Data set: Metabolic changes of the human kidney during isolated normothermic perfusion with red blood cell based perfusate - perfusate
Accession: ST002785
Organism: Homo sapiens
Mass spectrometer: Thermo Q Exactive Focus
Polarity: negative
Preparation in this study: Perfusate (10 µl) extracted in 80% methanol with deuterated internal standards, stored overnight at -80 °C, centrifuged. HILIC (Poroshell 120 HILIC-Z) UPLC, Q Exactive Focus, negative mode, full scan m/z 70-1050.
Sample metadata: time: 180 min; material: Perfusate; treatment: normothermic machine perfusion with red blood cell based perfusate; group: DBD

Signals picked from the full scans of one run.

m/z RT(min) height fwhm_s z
91.031 13.14 4.5e4 2 -
79.957 13.14 2.9e4 3 -
287.082 13.16 2.4e5 22 -
125.900 13.16 4.4e4 5 -
178.963 13.16 4.2e4 5 -
175.020 13.18 2.4e5 2 -
109.040 13.18 1.2e5 131 -
91.031 13.18 4.9e4 3 -
174.909 13.20 4.7e4 2 -
119.069 13.20 4.8e4 13 -
272.933 13.21 1.2e5 61 -
175.005 13.21 5.7e4 4 -
125.900 13.22 4.7e4 2 -
175.017 13.22 2.7e5 6 -
176.654 13.22 3.2e4 4 -
91.031 13.23 5.4e4 4 -
173.283 13.23 3.2e4 4 -
193.911 13.24 5.2e4 49 -
174.906 13.24 5.5e4 8 -
125.900 13.24 4.1e4 4 -
290.107 13.24 2.9e4 9 -
78.958 13.25 2.6e5 3 -
463.044 13.25 1.3e5 185 -
199.957 13.25 3.6e4 19 -
467.046 13.25 4.2e4 11 -
191.055 13.27 3.3e4 6 -
533.067 13.28 3.8e4 34 -
159.077 13.28 3.5e4 3 -
221.066 13.28 3.0e4 33 -
256.938 13.28 3.0e4 6 -
174.894 13.28 2.7e5 13 -
583.974 13.29 6.1e4 9 -
76.970 13.29 5.6e4 6 -
406.840 13.29 3.6e4 26 -
91.031 13.30 5.6e4 3 -
141.062 13.30 5.5e4 2 -
464.036 13.31 1.5e5 358 1
125.900 13.33 4.1e4 6 -
145.077 13.33 3.1e4 3 -
210.088 13.33 3.0e4 26 -
84.009 13.33 5.7e4 70 -
113.024 13.33 3.2e4 20 -
115.007 13.34 2.5e5 3 -
91.031 13.34 6.2e4 1 -
96.977 13.34 5.6e4 10 -
175.019 13.35 2.5e5 6 -
174.892 13.35 6.5e4 2 -
141.062 13.36 5.5e4 3 -
78.958 13.36 2.7e5 1 -
175.017 13.38 2.3e5 2 -
96.977 13.38 6.3e4 10 -
91.031 13.38 5.6e4 2 -
85.029 13.38 5.7e4 9 -
140.972 13.39 5.3e4 9 -
76.979 13.39 4.1e4 12 -
234.378 13.40 3.1e4 4 -
175.017 13.41 2.7e5 1 -
118.999 13.41 4.3e4 3 -
125.900 13.41 3.5e4 8 -
185.154 13.41 3.6e4 24 -
91.031 13.42 6.0e4 4 -
156.893 13.42 3.9e4 47 -
115.007 13.44 2.7e5 14 -
175.017 13.44 2.6e5 2 -
332.909 13.45 1.1e5 194 -
526.884 13.45 2.7e5 172 -
154.965 13.46 3.4e4 69 -
141.062 13.47 5.1e4 18 -
76.979 13.48 3.3e4 6 -
145.050 13.49 3.2e4 4 -
125.900 13.49 4.0e4 6 -
174.899 13.50 5.9e4 12 -
724.827 13.51 2.9e4 10 -
201.123 13.51 3.0e4 11 -
88.988 13.52 2.2e5 62 -
91.031 13.52 5.2e4 5 -
76.979 13.53 3.1e4 3 -
125.900 13.53 4.6e4 11 -
78.958 13.54 2.5e5 6 -
318.360 13.54 3.2e4 3 -
96.977 13.56 5.3e4 3 -
91.031 13.56 5.2e4 3 -
256.938 13.56 3.6e4 25 -
140.973 13.56 4.1e4 13 -
352.924 13.57 1.8e5 136 -
156.895 13.58 3.6e4 9 -
174.908 13.58 4.3e4 11 -
182.997 13.59 2.9e4 12 -
78.958 13.60 2.4e5 6 -
115.007 13.60 2.3e5 2 -
94.990 13.60 8.1e4 357 -
175.016 13.60 2.2e5 7 -
193.026 13.62 5.0e4 11 -
78.958 13.64 2.3e5 4 -
91.031 13.64 5.3e4 13 -
174.899 13.66 6.1e4 3 -
78.958 13.67 2.2e5 3 -
174.895 13.69 2.5e5 22 -
96.977 13.69 6.4e4 10 -
444.031 13.70 2.3e5 328 -
